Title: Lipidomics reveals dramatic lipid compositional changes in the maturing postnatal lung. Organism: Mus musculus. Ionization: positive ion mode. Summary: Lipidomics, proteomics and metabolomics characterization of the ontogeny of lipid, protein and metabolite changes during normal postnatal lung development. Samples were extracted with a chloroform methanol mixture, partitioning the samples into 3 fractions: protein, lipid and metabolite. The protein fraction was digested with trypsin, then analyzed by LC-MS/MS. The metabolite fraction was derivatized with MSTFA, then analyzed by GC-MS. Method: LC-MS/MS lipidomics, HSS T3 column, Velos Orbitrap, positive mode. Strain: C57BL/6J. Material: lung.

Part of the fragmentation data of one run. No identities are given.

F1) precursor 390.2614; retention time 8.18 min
M, 4-15%: 346.0574,201.1374,327.2739,334.0708,347.1949,187.1092,145.0298,333.2788,85.0510,365.0112,135.1026,130.9583,247.2570,161.0791,260.1675,229.1416,313.2558
S, 15-50%: 373.2447,372.2061,332.0200
VS, >50%: 345.1591,331.1216

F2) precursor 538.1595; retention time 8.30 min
W, <4%: 478.2735,300.7692
M, 4-15%: 283.0544,280.8570,282.0119
S, 15-50%: 505.0099,520.4541
VS, >50%: 521.1219

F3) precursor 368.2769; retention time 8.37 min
M, 4-15%: 323.2083,190.1011,310.3437,161.1546,147.1534,327.1602,109.1270,157.0625,133.0763,213.2394,134.0190,253.1944,308.3225,267.2212,287.2504,208.0423
S, 15-50%: 85.0321,350.1578,351.2228
VS, >50%: 189.1555,207.1071,309.1783

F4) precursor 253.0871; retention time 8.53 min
W, <4%: 197.1236,152.1217,177.1205,169.1972,121.0782,183.0463,199.0959,182.0533,112.0781,129.0991
M, 4-15%: 178.1475,195.1087,193.2250,207.1780,111.1306,113.1547
S, 15-50%: 236.2567,138.0603,211.0827,217.1259
VS, >50%: 235.2244,196.1546

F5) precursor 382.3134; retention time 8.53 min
M, 4-15%: 136.0934,318.0864,300.9179,240.9819,274.0930
S, 15-50%: 258.9959
VS, >50%: 103.0747

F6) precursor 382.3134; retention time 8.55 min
M, 4-15%: 199.1442,346.2221,309.0953,338.1681,313.1739,174.0017,319.2116,353.7033,187.2195,157.0850,253.1380,240.9071,371.9366
S, 15-50%: 337.2530,284.3085,322.0355,323.0946,338.9837
VS, >50%: 103.1197,175.1526,365.2448,364.2924

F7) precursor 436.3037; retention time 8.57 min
W, <4%: 373.1059,210.9730,322.9137,109.1130,239.0705,376.1484,400.2342,104.9988,229.2897,281.3125
M, 4-15%: 215.2517,324.9361,427.6854,392.2903,377.1948,393.0477,419.4188,394.0377,187.0936,251.1066
S, 15-50%: 418.2571
VS, >50%: 391.2336

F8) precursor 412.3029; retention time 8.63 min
M, 4-15%: 251.2042,103.0473,370.3569,144.9743,233.2341,213.1496,390.0180,210.2227,349.2912,227.0561,368.2412,356.0668,85.0956,270.2220,324.1662
S, 15-50%: 394.1482,367.3375,395.2425,215.1321,209.1790
VS, >50%: 353.1540,191.1547

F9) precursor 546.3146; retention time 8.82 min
W, <4%: 448.1128,526.5745,470.1784
M, 4-15%: 483.2476,487.1519,503.0263,491.3411,361.2722,353.1922,524.5364,501.9058,486.3268,521.0186,457.8507,518.9968,484.2246,501.1904
S, 15-50%: 160.0540,142.0360,417.2412
VS, >50%: 528.2629,529.3080

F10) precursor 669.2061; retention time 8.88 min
M, 4-15%: 608.4030,395.4098,586.9282
S, 15-50%: 651.7119,496.0316,613.0568,617.1146,571.4370,484.3807,626.0792,611.1485,609.2911,606.5308,594.3953,623.1956,661.3176,516.1969,580.3275,512.9197,517.5373,585.1336
VS, >50%: 624.9188

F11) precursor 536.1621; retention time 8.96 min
W, <4%: 104.1065,326.9623
M, 4-15%: 221.0825,223.0618,239.0932,341.0156,225.0408
S, 15-50%: 184.0719,281.0491,149.0438,415.0340,344.9740,167.0542,359.0257
VS, >50%: 299.0595

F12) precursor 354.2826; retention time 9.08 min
W, <4%: 319.2604,255.0889,267.0301
M, 4-15%: 336.2939
S, 15-50%: 337.1908
VS, >50%: 103.0374,175.0368

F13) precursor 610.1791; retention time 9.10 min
W, <4%: 225.0418,373.0767,268.9764
M, 4-15%: 281.0492,400.9822,415.0338,418.9919,344.9755,167.0542
S, 15-50%: 285.0080,221.0828,299.0597,239.0933,149.0438
VS, >50%: 355.0677

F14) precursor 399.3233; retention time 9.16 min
W, <4%: 129.0912,355.0547,297.2209,356.1269,269.2396,109.0537,258.1881,353.3178,313.2609
M, 4-15%: 363.2783,382.2834,273.2088,299.9455,339.3040,199.0785,241.1667,341.2107,340.3738
S, 15-50%: 299.0884,255.1186
VS, >50%: 381.2700

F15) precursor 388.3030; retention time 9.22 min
M, 4-15%: 311.2900,331.1810,209.2153,146.0507,314.9910,343.2440,163.1571,348.3261,374.2812
S, 15-50%: 371.0692,145.0100,329.2104,344.2224,332.1100,85.0390,372.2228,210.2121,192.1873,228.1687
VS, >50%: 333.1331,330.2398,312.2088

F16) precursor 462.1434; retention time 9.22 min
W, <4%: 222.1931,450.9720,145.1239,134.9563,217.8679,379.3960,193.1200,170.1985
M, 4-15%: 359.0257,405.1224,341.0170,146.9804,257.2106,100.1113,224.7648,229.2594,275.8084,314.2523
S, 15-50%: 406.1234
VS, >50%: 403.1830,104.1064

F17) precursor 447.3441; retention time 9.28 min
W, <4%: 329.1621,373.1895,149.0220,391.1037
M, 4-15%: 374.1959,273.2194,345.1570,344.1853,360.1794,361.1900
S, 15-50%: 346.1652
VS, >50%: 389.2196

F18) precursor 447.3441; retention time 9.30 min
W, <4%: 307.1729,390.9045,387.0908,99.0738,403.0513,403.9666
M, 4-15%: 289.0965,431.0582,141.1104,273.2321,429.2042,430.2293
VS, >50%: 389.2064

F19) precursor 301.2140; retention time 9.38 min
M, 4-15%: 259.1026,145.1086,159.1310,284.1097,213.1295,273.1786,209.1517,173.1960,195.1347,256.0188,201.2353,242.0400,131.0984,199.1252,170.1851,237.1423
S, 15-50%: 241.0287,240.1975,265.1110,244.1750
VS, >50%: 283.1760,255.1530

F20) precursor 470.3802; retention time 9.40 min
W, <4%: 389.3065,429.1469,255.2389,287.1921,441.9955,368.2400
M, 4-15%: 425.2936,434.7263,286.1744,411.2508,427.0046,407.1379,410.1292
S, 15-50%: 453.2401,399.2524,381.3477,456.2155,435.4138,452.3077
VS, >50%: 417.3173

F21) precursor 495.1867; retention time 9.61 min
W, <4%: 435.1458
M, 4-15%: 477.2667,440.0992,450.7861
S, 15-50%: 369.1938
VS, >50%: 439.0404

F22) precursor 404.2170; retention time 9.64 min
M, 4-15%: 388.2098,389.1595,305.1021,345.0407,368.1330,363.0807,297.2711
S, 15-50%: 325.3372,344.0784,341.1405,210.0687,369.2785,347.3162,185.0293,323.2238,395.8415,361.2187,191.1388
VS, >50%: 386.2425,360.2677,387.1931,359.2442

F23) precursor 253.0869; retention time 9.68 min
W, <4%: 181.1748,183.1575,169.0757,167.1004,113.0105,180.1810
M, 4-15%: 195.2001,207.1731,140.1402,139.0571,175.1672,193.1349,154.0094,111.0437,156.1232
S, 15-50%: 236.1020,211.0649,138.0814,217.1309,197.1356
VS, >50%: 235.1365,196.1964

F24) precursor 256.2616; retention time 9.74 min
M, 4-15%: 128.1022,214.2093,213.2585,196.0503,126.0885,235.8936,199.1062,169.0744,212.1918,153.1932,143.0605,167.9787,195.1466,148.1834,113.0549,154.0978,113.9376
S, 15-50%: 228.2546,220.2340,192.1686
VS, >50%: 238.1315,239.1588

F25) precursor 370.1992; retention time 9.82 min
W, <4%: 310.1549,171.0313,307.1913,326.9806,328.0630,227.2271,156.9688,295.0410,236.0815,140.0281,354.1064,210.0152
M, 4-15%: 353.1494,279.0840,329.0907,191.1659
S, 15-50%: 313.0278,325.1579,209.1605,351.9662
VS, >50%: 314.0569,311.1464

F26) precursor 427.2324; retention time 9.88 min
W, <4%: 382.3215,269.9190,251.2270
M, 4-15%: 129.0103,409.1390,111.0997,367.0600,382.9875,410.1520
S, 15-50%: 287.2648
VS, >50%: 269.1917

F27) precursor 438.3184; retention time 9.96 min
M, 4-15%: 412.8315,422.3640
S, 15-50%: 210.1867,375.3313,199.2282,217.1117,361.3127,409.2389,300.2789,382.1145,383.1124,378.2822,175.1729,324.8871,401.1857,171.0451,356.7457,235.2064
VS, >50%: 420.1597,421.1652,393.2774,379.3007

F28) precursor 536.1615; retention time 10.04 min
W, <4%: 355.0679,326.9640
M, 4-15%: 223.0622,221.0828,104.1065,239.0933,341.0157,225.0412
S, 15-50%: 281.0493,149.0439,415.0342,344.9742,184.0721,167.0543,359.0259
VS, >50%: 299.0599

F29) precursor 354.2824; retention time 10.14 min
M, 4-15%: 336.3307,255.1081
S, 15-50%: 337.2136
VS, >50%: 103.0342,175.0385

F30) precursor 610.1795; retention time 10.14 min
W, <4%: 225.0411
M, 4-15%: 149.0438,281.0494,400.9816,415.0346,418.9920,167.0542,344.9749
S, 15-50%: 285.0079,221.0827,299.0599,239.0933
VS, >50%: 355.0675
